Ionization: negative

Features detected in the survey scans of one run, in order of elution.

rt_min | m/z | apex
2.56 | 1122.143 | 4.7e1
2.56 | 326.075 | 4.4e1
2.56 | 227.020 | 3.7e1
2.56 | 907.985 | 3.2e1
2.56 | 818.035 | 3.0e1
2.56 | 164.069 | 2.8e1
2.56 | 338.083 | 2.1e1
2.56 | 1241.037 | 2.1e1
2.56 | 1287.034 | 2.0e1
2.56 | 404.022 | 2.0e1
2.56 | 831.058 | 1.9e1
2.56 | 147.043 | 1.8e1
2.56 | 509.059 | 1.4e1
2.57 | 893.020 | 9.2e1
2.57 | 964.956 | 8.0e1
2.57 | 1244.069 | 7.4e1
2.57 | 863.984 | 6.3e1
2.57 | 735.102 | 6.2e1
2.57 | 195.034 | 5.5e1
2.57 | 965.948 | 5.4e1
2.57 | 895.033 | 4.9e1
2.57 | 1246.046 | 4.5e1
2.57 | 568.082 | 4.2e1
2.57 | 945.945 | 4.1e1
2.57 | 703.929 | 3.9e1
2.57 | 1258.076 | 3.9e1
2.57 | 1271.038 | 3.3e1
2.57 | 1222.119 | 3.2e1
2.57 | 345.909 | 2.9e1
2.57 | 480.048 | 2.2e1
2.57 | 407.725 | 2.2e1
2.57 | 1208.258 | 2.1e1
2.57 | 1291.050 | 1.9e1
2.57 | 536.083 | 1.8e1
2.58 | 248.848 | 8.2e1
2.58 | 408.304 | 2.6e1
2.58 | 557.919 | 1.9e1
2.60 | 749.045 | 4.1e1
2.60 | 152.894 | 3.4e1
2.60 | 494.929 | 1.4e1
2.62 | 775.022 | 6.7e1
2.62 | 466.956 | 5.0e1
2.62 | 746.074 | 2.6e1
2.62 | 183.013 | 1.6e1
2.64 | 721.055 | 2.8e1
2.64 | 363.989 | 1.7e1
2.64 | 467.943 | 1.6e1
2.65 | 459.994 | 8.5e1
2.65 | 669.112 | 6.6e1
2.65 | 653.125 | 5.5e1
2.65 | 682.063 | 3.4e1
2.65 | 670.098 | 2.0e1
2.65 | 565.040 | 1.7e1
2.66 | 152.010 | 1.1e2
2.66 | 686.076 | 9.5e1
2.66 | 687.083 | 7.3e1
2.66 | 480.066 | 7.0e1
2.66 | 109.028 | 4.4e1
2.66 | 108.021 | 3.8e1
2.66 | 370.003 | 3.3e1
2.66 | 559.084 | 5.5e1
2.66 | 591.044 | 2.5e1
2.66 | 643.105 | 1.5e1
2.68 | 322.093 | 8.4e1
2.68 | 646.200 | 5.0e1
2.68 | 116.929 | 3.4e1
2.68 | 611.140 | 3.3e1
2.68 | 133.049 | 2.3e1
2.68 | 323.092 | 2.1e1
2.69 | 357.085 | 2.3e1
2.69 | 692.193 | 1.7e1
2.70 | 421.129 | 7.7e1
2.71 | 218.102 | 6.0e1
2.71 | 306.078 | 2.8e1
2.71 | 146.081 | 2.6e1
2.72 | 727.190 | 8.0e1
2.73 | 1049.300 | 1.7e1
2.75 | 768.158 | 3.4e1
2.76 | 374.038 | 8.2e1
2.76 | 484.148 | 3.4e1
2.77 | 508.097 | 7.9e1
2.77 | 279.955 | 4.5e1
2.77 | 611.152 | 3.6e1
2.77 | 419.019 | 3.1e1
2.81 | 495.070 | 1.1e2
2.82 | 360.009 | 2.9e1
2.82 | 375.061 | 1.9e1
2.83 | 555.175 | 1.1e2
2.83 | 373.047 | 5.6e1
2.83 | 613.950 | 1.8e1
2.84 | 1110.045 | 3.4e1
2.84 | 998.144 | 2.0e1
2.85 | 628.963 | 8.5e1
2.85 | 290.988 | 6.1e1
2.85 | 1108.060 | 5.0e1
2.85 | 983.135 | 3.8e1
2.85 | 640.132 | 2.0e1
2.85 | 452.034 | 1.7e1
2.85 | 565.035 | 1.5e1
2.86 | 248.847 | 5.5e1
2.86 | 530.996 | 4.4e1
2.86 | 1006.105 | 3.5e1
2.86 | 152.896 | 3.5e1
2.86 | 115.917 | 1.5e1
2.86 | 465.069 | 1.4e1
2.87 | 847.077 | 5.4e1
2.87 | 374.043 | 4.7e1
2.87 | 548.053 | 3.3e1
2.87 | 479.469 | 1.7e1
2.87 | 1149.321 | 6.0e1
2.87 | 353.097 | 5.2e1
2.87 | 197.046 | 5.1e1
2.87 | 520.058 | 2.8e1
2.87 | 299.080 | 2.2e1
2.87 | 438.048 | 1.6e1
2.91 | 137.009 | 4.7e1
2.91 | 594.174 | 4.3e1
2.91 | 369.079 | 2.2e1
2.91 | 407.036 | 1.8e1
2.92 | 223.057 | 5.3e1
2.92 | 600.073 | 4.3e1
2.92 | 412.029 | 3.2e1
2.93 | 463.051 | 6.2e1
2.93 | 533.143 | 4.8e1
2.93 | 447.116 | 7.9e1
2.93 | 373.046 | 3.8e1
2.95 | 813.073 | 3.6e1
2.95 | 152.893 | 3.0e1
2.95 | 359.014 | 2.6e1
2.95 | 305.920 | 1.5e1
2.96 | 795.102 | 1.1e2
2.96 | 746.072 | 6.5e1
2.96 | 773.117 | 6.1e1
2.96 | 828.038 | 5.8e1
2.96 | 386.526 | 5.0e1
2.96 | 486.966 | 3.0e1
2.96 | 438.973 | 2.9e1
2.96 | 480.982 | 2.8e1
2.96 | 831.050 | 2.7e1
2.96 | 195.028 | 2.6e1
2.96 | 428.027 | 2.6e1
2.96 | 503.143 | 1.5e1
2.97 | 274.990 | 4.9e1
2.97 | 464.068 | 4.2e1
2.97 | 456.982 | 4.1e1
2.97 | 374.038 | 3.6e1
2.98 | 253.922 | 2.9e1
2.98 | 472.138 | 2.7e1
2.98 | 629.011 | 7.0e1
2.98 | 418.031 | 4.5e1
2.99 | 600.067 | 2.5e1
2.99 | 158.971 | 1.9e1
3.00 | 373.037 | 3.6e1
3.00 | 538.060 | 2.1e1
3.01 | 322.095 | 8.5e1
3.04 | 388.059 | 3.2e1
3.04 | 645.107 | 2.3e1
3.05 | 430.133 | 5.5e1
3.05 | 116.927 | 2.7e1
3.07 | 397.171 | 6.7e1
3.07 | 193.054 | 2.0e1
3.09 | 514.964 | 3.5e1
3.09 | 553.111 | 2.9e1
3.10 | 490.967 | 5.0e1
3.10 | 152.894 | 4.2e1
3.11 | 259.015 | 8.1e1
3.11 | 814.048 | 7.7e1
3.11 | 881.059 | 6.8e1
3.11 | 974.167 | 4.7e1
3.11 | 940.984 | 4.7e1
3.11 | 373.054 | 4.3e1
3.11 | 991.980 | 4.1e1
3.11 | 570.923 | 3.3e1
3.11 | 882.044 | 3.3e1
3.11 | 1326.054 | 3.1e1
3.11 | 393.003 | 2.8e1
3.11 | 226.878 | 2.5e1
3.11 | 546.910 | 2.0e1
3.12 | 519.950 | 9.2e1
3.12 | 248.846 | 6.9e1
3.12 | 274.994 | 6.1e1
3.12 | 1015.219 | 4.1e1
3.12 | 886.148 | 2.8e1
3.12 | 490.007 | 2.6e1
3.12 | 466.951 | 2.4e1
3.12 | 168.888 | 2.0e1
3.13 | 1014.242 | 5.7e1
3.13 | 137.010 | 4.6e1
3.13 | 290.983 | 4.1e1
3.13 | 475.964 | 2.7e1
3.13 | 452.017 | 2.7e1
3.13 | 568.945 | 1.7e1
3.14 | 439.037 | 1.5e1
3.15 | 414.022 | 3.2e1
3.15 | 374.049 | 2.9e1
3.16 | 377.054 | 9.4e1
3.16 | 656.136 | 3.1e1
3.17 | 101.021 | 2.1e1
3.17 | 387.063 | 1.9e1
3.18 | 496.073 | 5.4e1
3.20 | 306.072 | 1.9e1
3.20 | 232.060 | 2.6e1
3.20 | 152.011 | 2.2e1
3.21 | 385.110 | 1.1e2
3.21 | 161.080 | 1.1e2
3.21 | 223.060 | 5.0e1
3.21 | 373.047 | 3.7e1
3.21 | 613.167 | 3.5e1
3.21 | 117.053 | 2.9e1
3.21 | 646.105 | 2.5e1
3.21 | 600.082 | 2.3e1
3.21 | 431.141 | 2.0e1
3.21 | 153.015 | 1.9e1
3.22 | 203.082 | 8.6e1
3.22 | 135.045 | 7.9e1
3.22 | 485.150 | 1.9e1
3.22 | 204.081 | 1.4e1
3.23 | 337.104 | 7.2e1
3.23 | 207.031 | 2.3e1
3.23 | 654.152 | 1.9e1
3.24 | 818.220 | 4.4e1
3.24 | 611.133 | 2.6e1
3.24 | 139.036 | 1.6e1
3.24 | 500.043 | 1.4e1
3.24 | 569.188 | 1.4e1
3.25 | 193.049 | 6.5e1
3.26 | 430.133 | 1.1e2
3.26 | 191.034 | 5.6e1
3.26 | 424.013 | 3.7e1
3.26 | 425.022 | 2.2e1
3.27 | 412.125 | 6.8e1
3.27 | 429.134 | 4.6e1
3.27 | 268.083 | 4.4e1
3.27 | 482.049 | 3.5e1
3.28 | 466.116 | 2.9e1
3.29 | 137.010 | 5.1e1
3.30 | 713.233 | 6.4e1
3.30 | 749.198 | 5.5e1
3.30 | 914.188 | 2.2e1
3.30 | 812.207 | 2.1e1
3.31 | 767.140 | 5.7e1
3.31 | 751.199 | 3.1e1
3.31 | 383.089 | 2.5e1
3.31 | 1091.308 | 2.1e1
3.31 | 519.018 | 2.7e1
3.31 | 172.039 | 2.7e1
3.32 | 136.039 | 1.0e2
3.32 | 208.059 | 5.2e1
3.33 | 784.153 | 4.8e1
3.34 | 373.043 | 2.9e1
3.34 | 374.041 | 2.3e1
3.34 | 306.078 | 2.0e1
3.35 | 642.985 | 7.6e1
3.35 | 924.258 | 7.4e1
3.35 | 1011.178 | 6.2e1
3.36 | 1136.097 | 1.1e2
3.36 | 248.847 | 7.3e1
3.36 | 1538.249 | 5.8e1
3.36 | 1542.238 | 5.6e1
3.36 | 1482.314 | 4.9e1
3.37 | 234.079 | 7.0e1
3.37 | 491.041 | 6.5e1
3.37 | 1973.421 | 5.8e1
3.37 | 431.107 | 5.3e1
3.37 | 1540.230 | 4.9e1
3.37 | 1979.304 | 1.1e2
3.37 | 652.021 | 9.8e1
3.37 | 478.090 | 9.8e1
3.37 | 1981.284 | 8.9e1
3.37 | 250.092 | 8.8e1
3.37 | 1513.225 | 6.2e1
3.37 | 1926.387 | 5.5e1
3.37 | 444.102 | 3.9e1
3.37 | 1500.226 | 3.0e1
3.38 | 972.156 | 1.1e2
3.38 | 1490.182 | 1.0e2
3.38 | 545.023 | 5.3e1
3.38 | 1493.221 | 3.9e1
3.38 | 974.143 | 3.4e1
3.39 | 1024.173 | 1.1e2
3.39 | 1390.230 | 8.2e1
3.39 | 274.987 | 7.3e1
3.39 | 1025.163 | 7.1e1
3.39 | 1091.046 | 7.0e1
3.40 | 463.046 | 1.1e2
3.40 | 962.145 | 9.7e1
3.40 | 978.119 | 8.6e1
3.40 | 927.105 | 7.7e1
3.40 | 481.049 | 5.0e1
3.40 | 445.039 | 5.0e1
3.40 | 913.122 | 3.8e1
3.40 | 1094.051 | 3.2e1
3.40 | 448.568 | 2.9e1
3.40 | 448.394 | 2.3e1
3.41 | 964.125 | 9.5e1
3.41 | 917.097 | 8.7e1
3.41 | 248.843 | 7.5e1
3.41 | 654.149 | 6.3e1
3.42 | 591.018 | 8.1e1
3.42 | 933.071 | 6.9e1
3.42 | 597.928 | 2.5e1
3.42 | 541.975 | 1.6e1
3.42 | 931.118 | 4.5e1
3.42 | 886.070 | 2.5e1
3.43 | 537.198 | 8.8e1
3.43 | 845.098 | 6.7e1
3.43 | 530.035 | 5.4e1
3.43 | 406.036 | 2.0e1
3.44 | 784.138 | 6.9e1
3.44 | 528.118 | 2.0e1
3.45 | 190.050 | 1.0e2
3.45 | 374.045 | 1.4e1
3.46 | 250.070 | 7.1e1
3.47 | 250.073 | 6.2e1
3.47 | 483.045 | 5.0e1
3.47 | 382.111 | 2.1e1
3.47 | 436.046 | 1.8e1
3.48 | 136.040 | 7.1e1
3.48 | 903.263 | 6.2e1
3.48 | 208.064 | 2.5e1
3.48 | 295.086 | 2.1e1
3.48 | 172.039 | 2.0e1
3.49 | 551.180 | 9.2e1
3.49 | 160.040 | 7.1e1
3.49 | 990.339 | 2.6e1
3.49 | 581.185 | 2.1e1
3.50 | 161.045 | 2.0e1
3.51 | 784.154 | 4.9e1
3.51 | 193.046 | 2.3e1
3.51 | 400.003 | 1.5e1
3.52 | 636.157 | 1.0e2
3.52 | 137.011 | 4.2e1
3.53 | 144.044 | 7.9e1
3.53 | 333.107 | 5.6e1
3.53 | 430.130 | 2.2e1
3.55 | 293.122 | 3.9e1
3.55 | 331.117 | 3.3e1
3.55 | 807.203 | 1.8e1
3.56 | 195.066 | 3.3e1
3.56 | 278.136 | 2.3e1
3.57 | 455.095 | 8.5e1
3.57 | 135.043 | 4.4e1
3.57 | 785.157 | 2.6e1
3.57 | 183.013 | 1.5e1
3.58 | 523.070 | 5.4e1
3.58 | 547.175 | 3.3e1
3.58 | 193.051 | 2.5e1
3.59 | 337.102 | 3.3e1
3.59 | 449.199 | 2.0e1
3.60 | 444.093 | 9.3e1
3.61 | 1376.982 | 1.5e1
3.62 | 497.127 | 6.1e1
3.65 | 480.068 | 6.9e1
3.66 | 374.049 | 2.0e1
3.66 | 343.048 | 1.4e1
3.67 | 116.927 | 3.5e1
3.68 | 581.179 | 9.7e1
3.68 | 493.098 | 8.8e1
3.68 | 784.144 | 5.1e1
3.68 | 736.159 | 3.6e1
3.68 | 530.029 | 3.4e1
3.68 | 405.208 | 1.8e1
3.69 | 338.107 | 6.6e1
3.69 | 232.040 | 2.7e1
3.69 | 371.092 | 2.4e1
3.69 | 424.162 | 2.2e1
3.70 | 265.072 | 3.4e1
3.70 | 340.110 | 2.0e1
3.70 | 179.058 | 1.6e1
3.71 | 451.039 | 3.6e1
3.71 | 449.043 | 2.4e1
3.71 | 306.073 | 2.0e1
3.73 | 372.038 | 7.7e1
3.73 | 909.294 | 1.7e1
3.73 | 832.131 | 1.6e1
3.73 | 1153.335 | 1.6e1
3.73 | 810.158 | 1.5e1
3.74 | 857.134 | 9.7e1
3.74 | 765.660 | 3.9e1
3.74 | 796.152 | 2.0e1
3.74 | 555.041 | 1.5e1
3.75 | 1138.208 | 9.2e1
3.75 | 1091.323 | 8.9e1
3.75 | 1241.342 | 8.8e1
3.75 | 137.008 | 4.4e1
3.75 | 1532.334 | 4.4e1
3.75 | 1187.247 | 3.6e1
3.75 | 829.092 | 3.4e1
3.75 | 851.127 | 1.8e1
3.75 | 1140.257 | 7.3e1
3.75 | 1135.288 | 5.3e1
3.75 | 843.123 | 3.2e1
3.75 | 790.118 | 1.4e1
3.77 | 1162.282 | 1.1e2
3.77 | 833.056 | 3.7e1
3.78 | 891.104 | 8.4e1
3.78 | 533.968 | 6.8e1
3.78 | 907.088 | 6.0e1
3.78 | 893.090 | 5.7e1
3.78 | 925.038 | 4.1e1
